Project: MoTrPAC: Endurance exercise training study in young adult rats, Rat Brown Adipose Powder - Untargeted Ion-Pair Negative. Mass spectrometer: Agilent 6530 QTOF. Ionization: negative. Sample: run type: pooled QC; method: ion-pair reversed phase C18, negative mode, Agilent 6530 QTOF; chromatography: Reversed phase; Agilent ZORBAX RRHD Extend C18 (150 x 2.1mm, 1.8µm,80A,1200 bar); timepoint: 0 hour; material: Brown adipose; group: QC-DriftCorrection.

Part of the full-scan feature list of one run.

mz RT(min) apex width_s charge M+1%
534.926 3.40 2.1e3 6 - -
314.873 3.41 2.3e3 35 - -
518.952 3.41 2.2e3 26 - -
390.859 3.43 2.2e3 22 - -
347.946 3.48 2.7e3 38 - -
365.919 3.50 3.2e3 40 - -
412.933 3.51 2.2e3 36 - -
511.951 3.53 2.5e3 37 - -
435.965 3.55 2.6e3 37 - -
234.865 3.55 2.1e3 31 - -
540.971 3.56 2.4e3 25 - -
59.014 3.58 3.2e3 22 - -
429.949 3.58 3.0e3 38 - -
440.970 3.58 2.2e3 12 - -
340.994 3.60 3.8e3 35 - -
598.956 3.60 2.7e3 36 1 34
534.926 3.60 2.5e3 8 - -
291.989 3.61 5.4e3 38 - -
249.978 3.61 3.9e3 36 - -
189.957 3.61 3.0e3 21 - -
529.924 3.61 2.9e3 35 - -
580.986 3.61 2.3e3 31 - -
440.967 3.63 2.8e3 13 - -
349.076 3.65 3.7e3 6 - -
447.921 3.65 3.4e3 35 - -
522.971 3.65 2.3e3 28 - -
531.918 3.65 2.0e3 35 - -
425.063 3.66 3.7e3 6 - -
443.035 3.66 3.6e3 6 - -
267.935 3.66 3.1e3 36 - -
440.030 3.66 2.1e3 7 - -
535.154 3.68 3.6e3 6 1 27
385.009 3.70 2.6e3 5 - -
436.107 3.71 3.4e3 5 - -
349.019 3.73 7.8e3 11 - -
414.126 3.73 6.9e3 12 1 24
353.028 3.73 5.7e3 12 1 20
102.056 3.73 3.4e3 11 - -
516.047 3.73 3.2e3 10 - -
346.010 3.75 7.4e3 11 1 36
337.062 3.75 5.7e3 13 - -
366.999 3.75 5.4e3 16 1 40
515.045 3.75 4.4e3 10 - -
351.016 3.76 2.8e3 11 - -
678.062 3.76 2.1e3 9 1 61
215.960 3.78 8.7e3 7 1 16
132.923 3.78 7.3e3 6 - -
99.926 3.78 5.6e3 47 - -
115.920 3.78 5.3e3 6 - -
201.981 3.78 4.2e3 7 - -
227.960 3.78 3.1e3 7 - -
100.933 3.78 3.1e3 6 - -
128.035 3.78 2.4e3 11 - -
478.098 3.81 2.4e3 8 - -
537.026 3.83 2.9e3 10 - -
700.045 3.83 2.8e3 11 - -
522.062 3.85 3.2e3 6 - -
500.080 3.85 2.9e3 11 - -
147.049 3.85 2.2e3 12 - -
372.996 3.85 2.2e3 4 - -
540.035 3.85 2.1e3 11 - -
168.028 3.86 3.7e3 12 - -
371.000 3.86 3.5e3 7 - -
467.038 3.86 2.0e3 8 - -
436.108 3.88 3.2e3 8 - -
216.854 3.89 4.7e3 30 - -
117.928 3.89 4.3e3 11 - -
443.035 3.93 3.9e3 9 - -
535.153 3.93 3.3e3 8 1 56
385.010 3.93 2.4e3 9 - -
349.076 3.94 4.1e3 9 - -
118.926 3.94 3.3e3 27 - -
440.028 3.94 3.0e3 8 1 35
383.014 3.94 2.3e3 9 - -
130.944 3.96 4.9e3 27 - -
425.063 3.96 3.5e3 9 - -
134.894 3.96 2.4e3 21 - -
398.982 3.98 6.1e3 26 - -
482.981 3.98 2.5e3 25 - -
381.009 3.99 5.1e3 22 - -
334.977 3.99 2.2e3 22 - -
494.937 4.01 2.4e3 24 1 39
480.985 4.03 4.0e3 24 - -
463.012 4.03 3.2e3 22 - -
416.979 4.03 2.9e3 24 - -
394.961 4.03 2.5e3 25 - -
371.885 4.03 2.0e3 8 - -
474.968 4.04 5.1e3 25 1 27
400.979 4.04 2.6e3 8 - -
511.952 4.06 3.4e3 22 - -
534.925 4.06 2.9e3 23 - -
538.998 4.06 2.9e3 20 - -
516.954 4.08 3.4e3 24 - -
412.933 4.08 2.4e3 26 - -
605.911 4.08 2.3e3 20 - -
492.946 4.08 2.2e3 17 - -
299.006 4.09 7.1e3 24 - -
456.996 4.09 3.8e3 23 - -
576.940 4.09 2.5e3 20 - -
251.974 4.09 2.3e3 28 - -
159.940 4.09 2.1e3 19 - -
447.921 4.11 4.0e3 27 - -
498.981 4.11 3.7e3 24 - -
435.965 4.14 3.2e3 23 - -
318.975 4.14 2.1e3 24 - -
374.992 4.16 5.6e3 24 - -
347.946 4.16 3.8e3 26 - -
504.997 4.16 2.4e3 23 - -
236.972 4.18 5.4e3 26 - -
410.939 4.18 2.7e3 25 - -
531.920 4.18 2.2e3 22 - -
316.979 4.19 4.9e3 27 - -
529.924 4.19 4.9e3 23 - -
574.948 4.19 3.0e3 25 - -
267.935 4.21 4.6e3 27 - -
434.951 4.21 3.5e3 23 - -
429.949 4.23 4.4e3 24 - -
232.869 4.23 3.9e3 25 - -
59.014 4.23 3.5e3 25 - -
340.994 4.23 3.3e3 23 - -
611.924 4.23 2.8e3 24 - -
400.979 4.23 2.3e3 10 - -
368.922 4.23 2.3e3 24 - -
531.925 4.23 2.0e3 6 - -
573.966 4.23 2.0e3 24 - -
392.965 4.24 5.2e3 26 - -
556.970 4.24 4.4e3 24 - -
605.914 4.24 2.6e3 9 - -
598.957 4.24 2.5e3 24 - -
492.949 4.24 2.2e3 8 - -
141.017 4.26 7.8e3 26 - -
124.008 4.26 2.6e3 11 - -
367.915 4.26 2.6e3 27 - -
455.994 4.26 2.5e3 27 - -
504.932 4.26 2.0e3 8 - -
229.998 4.31 3.9e3 11 - -
309.032 4.33 2.3e3 7 - -
231.956 4.34 5.5e3 7 - -
320.987 4.34 4.0e3 7 - -
472.999 4.34 3.4e3 6 1 48
442.068 4.34 3.1e3 5 - -
115.921 4.34 3.0e3 6 - -
282.084 4.34 2.8e3 12 - -
200.973 4.34 2.6e3 8 - -
287.050 4.36 8.4e3 7 1 13
436.053 4.36 6.5e3 6 - -
317.980 4.36 6.1e3 8 - -
318.985 4.36 2.3e3 5 - -
143.975 4.36 2.0e3 6 - -
480.947 4.36 2.0e3 10 - -
303.015 4.38 5.6e3 8 1 16
458.035 4.38 2.4e3 6 - -
324.998 4.38 2.1e3 7 - -
386.988 4.39 2.9e3 11 - -
266.946 4.44 9.0e3 8 - -
267.940 4.44 4.1e3 6 - -
335.050 4.46 7.2e3 6 1 21
166.012 4.48 2.8e3 8 - -
342.982 4.48 2.6e3 9 - -
364.967 4.48 2.4e3 8 - -
282.953 4.48 2.2e3 9 - -
197.032 4.49 8.9e3 10 - -
340.998 4.49 2.6e3 17 - -
325.010 4.49 2.5e3 9 - -
431.943 4.53 2.0e3 9 - -
631.957 4.54 2.1e3 47 - -
398.982 4.56 3.9e3 65 - -
605.911 4.56 2.7e3 14 - -
422.998 4.56 2.4e3 10 - -
365.136 4.58 3.9e3 10 - -
498.985 4.58 2.4e3 20 - -
598.959 4.58 2.0e3 10 - -
611.927 4.58 2.0e3 16 - -
299.006 4.59 5.5e3 62 - -
374.993 4.59 4.5e3 19 - -
511.952 4.59 3.6e3 15 - -
531.977 4.59 2.3e3 18 - -
529.925 4.61 4.2e3 16 - -
480.986 4.61 3.1e3 61 - -
456.995 4.61 2.7e3 32 - -
463.012 4.61 2.5e3 13 - -
593.954 4.61 2.1e3 11 - -
381.009 4.63 4.1e3 15 - -
316.979 4.63 4.0e3 69 - -
435.966 4.63 3.5e3 19 - -
556.970 4.63 3.0e3 16 - -
574.948 4.63 2.5e3 13 - -
516.956 4.64 2.4e3 15 - -
232.870 4.64 2.4e3 38 - -
634.973 4.69 2.0e3 7 - -
322.061 4.71 8.4e3 9 1 20
422.037 4.71 5.2e3 9 - -
419.030 4.71 3.4e3 9 - -
117.929 4.71 2.8e3 16 - -
486.066 4.71 2.7e3 10 - -
328.078 4.71 2.7e3 7 - -
577.017 4.71 2.3e3 10 1 61
512.986 4.71 2.3e3 7 - -
334.919 4.71 2.2e3 8 - -
436.149 4.71 2.2e3 6 - -
